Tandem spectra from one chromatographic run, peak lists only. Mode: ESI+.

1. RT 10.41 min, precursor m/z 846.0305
(149.1360;12)
(184.0708;7)
(236.2368;15)
(261.2174;12)
(263.2423;27)
(264.2670;25)
(265.2732;18)
(547.4779;44)
(548.4645;12)
(548.4811;6)
(549.4927;59)
(563.5073;96)
(573.4866;83)
(575.5027;100)
(588.6027;31)
(589.4744;12)
(589.5142;55)
(591.5373;18)
(600.5146;12)
(601.5145;36)
(601.5301;19)
(603.5376;49)
(803.6606;14)
(828.6882;58)
(829.7124;22)
(842.7251;37)

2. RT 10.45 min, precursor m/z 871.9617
(264.2696;9)
(313.2740;5)
(527.4772;10)
(545.4942;15)
(561.4948;7)
(573.4854;19)
(574.4910;5)
(575.5022;32)
(576.5048;15)
(577.5150;15)
(578.5143;5)
(589.5219;39)
(591.5342;22)
(597.4816;7)
(598.4861;5)
(598.4953;8)
(599.5052;25)
(601.5189;45)
(602.5229;10)
(603.5360;13)
(617.6243;6)
(853.7607;29)
(854.7464;15)
(855.7430;11)
(868.7467;100)

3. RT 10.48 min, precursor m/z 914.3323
(591.5350;4)
(592.5374;9)
(593.5425;8)
(599.5001;4)
(601.5182;16)
(603.5305;5)
(608.8640;3)
(609.8672;31)
(610.8730;39)
(611.8795;28)
(612.8845;15)
(613.8895;7)
(615.5328;16)
(615.6236;2)
(617.5485;13)
(621.4788;3)
(623.4963;8)
(625.5189;5)
(626.5223;2)
(627.5328;8)
(632.6342;4)
(634.6497;7)
(895.8625;2)
(896.8767;11)
(897.7900;5)
(902.8044;3)
(905.7538;57)
(914.3286;100)

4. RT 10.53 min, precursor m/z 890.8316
(263.2359;3)
(575.5013;11)
(576.5057;9)
(577.5123;11)
(579.5219;4)
(588.5071;7)
(589.5181;25)
(590.5220;74)
(591.5274;100)
(592.5381;65)
(593.5414;75)
(601.5213;15)
(602.5224;59)
(603.5263;77)
(604.5383;17)
(605.5418;21)
(615.5344;3)
(616.5389;12)
(617.5432;18)
(619.5613;3)
(631.5572;3)
(855.7753;4)
(867.7323;4)
(872.8739;3)
(873.7818;23)

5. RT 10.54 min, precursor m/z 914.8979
(263.2361;2)
(339.2885;2)
(577.5214;3)
(587.5027;4)
(589.5192;13)
(591.5346;12)
(599.5053;8)
(601.5203;71)
(603.5351;16)
(613.5224;4)
(614.6226;2)
(615.5353;100)
(617.5510;83)
(619.5696;2)
(627.5343;19)
(629.5510;10)
(632.6345;14)
(634.6519;17)
(641.5508;7)
(650.6427;5)
(652.6590;3)
(856.7434;5)
(879.7851;4)
(894.7571;8)
(896.8793;12)
(897.7928;33)
(914.8855;39)

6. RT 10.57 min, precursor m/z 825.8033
(523.4737;7)
(524.4766;12)
(551.5049;51)
(552.5090;100)
(579.5360;5)
(580.5400;10)

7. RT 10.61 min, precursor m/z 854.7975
(138.1357;1)
(184.0728;3)
(524.4676;2)
(525.4767;2)
(550.4988;3)
(551.4969;4)
(552.5061;9)
(552.5250;1)
(553.5079;12)
(554.5131;19)
(554.5405;1)
(555.5193;11)
(577.5115;2)
(578.5228;12)
(579.5265;17)
(580.5287;30)
(581.5339;22)
(581.5746;1)
(582.5416;1)
(583.5486;1)
(597.4793;2)
(598.4916;3)
(598.5233;1)
(599.5067;2)
(609.5602;2)
(837.7765;1)
(854.7993;100)

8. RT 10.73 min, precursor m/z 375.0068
(256.9659;14)
(334.1686;100)
(359.0662;13)

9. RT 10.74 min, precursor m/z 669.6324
(148.1193;4)
(149.1345;2)
(161.1304;2)
(163.1399;2)
(165.1578;2)
(190.1658;2)
(243.2097;3)
(244.2168;3)
(247.2399;2)
(258.2248;4)
(261.2443;4)
(301.2097;2)
(369.3517;26)
(370.3545;77)
(371.3572;100)
(372.3628;33)
(372.3852;2)
(609.4149;2)
(651.6790;5)
(669.6264;74)

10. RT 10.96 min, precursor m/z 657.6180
(135.1164;1)
(147.1150;1)
(149.1292;1)
(161.1309;1)
(175.1476;1)
(201.1611;1)
(215.1762;1)
(259.2391;1)
(288.2667;1)
(289.2708;18)
(369.3517;10)
(657.6159;100)

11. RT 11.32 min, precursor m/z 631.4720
(195.0981;2)
(263.1253;7)
(369.3525;1)
(563.4445;12)
(613.4556;1)
(631.4705;100)

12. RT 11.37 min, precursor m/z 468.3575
(89.0591;1)
(121.0271;2)
(149.0224;9)
(159.0397;1)
(184.0709;1)
(188.0435;4)
(189.0497;2)
(202.0579;22)
(243.1046;1)
(244.1106;1)
(257.1142;2)
(283.1787;1)
(290.2667;1)
(327.1941;1)
(355.2288;1)
(408.7866;1)
(411.3180;1)
(425.3383;20)
(451.3565;4)
(451.4518;2)
(453.3294;3)
(468.3588;100)

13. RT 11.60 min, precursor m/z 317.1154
(80.9462;1)
(81.0713;1)
(88.1142;3)
(98.9742;1)
(102.1274;1)
(121.1022;1)
(123.0944;1)
(128.9502;1)
(146.1046;1)
(149.0225;2)
(153.0254;1)
(154.9299;1)
(166.9843;1)
(197.0498;1)
(214.8927;1)
(256.8770;1)
(256.9636;23)
(257.2629;1)
(259.0934;1)
(259.1292;2)
(271.1525;1)
(271.2054;2)
(274.9778;3)
(299.1486;1)
(299.2169;1)
(300.2566;1)
(317.1146;100)

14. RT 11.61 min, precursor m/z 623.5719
(105.0671;1)
(109.1041;2)
(135.1162;3)
(175.1485;1)
(189.1628;1)
(201.1672;3)
(213.1645;1)
(215.1783;1)
(243.2127;2)
(269.2253;1)
(297.2549;2)
(367.3353;3)
(473.4370;3)
(511.2505;2)
(513.4570;1)
(529.8931;2)
(541.4873;1)
(545.8228;2)
(563.2261;2)
(563.3157;1)
(563.3610;4)
(563.4598;2)
(564.0831;1)
(623.5753;100)

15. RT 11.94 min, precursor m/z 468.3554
(80.9480;1)
(133.0838;1)
(159.0390;2)
(188.0426;4)
(189.0513;3)
(190.0603;1)
(202.0590;18)
(244.1045;1)
(257.1147;2)
(271.1340;1)
(283.1745;1)
(304.9732;1)
(327.1927;2)
(347.9460;1)
(397.2761;1)
(407.9734;1)
(408.3219;1)
(425.3384;16)
(440.3636;1)
(451.3647;4)
(453.3302;3)
(453.3635;1)
(468.3572;100)

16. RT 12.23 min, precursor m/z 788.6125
(184.0721;21)
(185.0755;2)
(186.0754;1)
(728.4874;1)
(729.4866;1)
(786.1045;1)
(788.6142;100)

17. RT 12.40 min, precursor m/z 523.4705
(57.0714;1)
(71.0856;1)
(83.0851;1)
(85.1005;1)
(95.0864;1)
(109.1025;1)
(132.1371;1)
(239.2377;1)
(283.0496;1)
(441.2980;1)
(463.1938;1)
(463.3366;1)
(521.8093;1)
(523.4727;100)

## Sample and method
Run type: pooled QC
Method: QTOF positive mode
Study: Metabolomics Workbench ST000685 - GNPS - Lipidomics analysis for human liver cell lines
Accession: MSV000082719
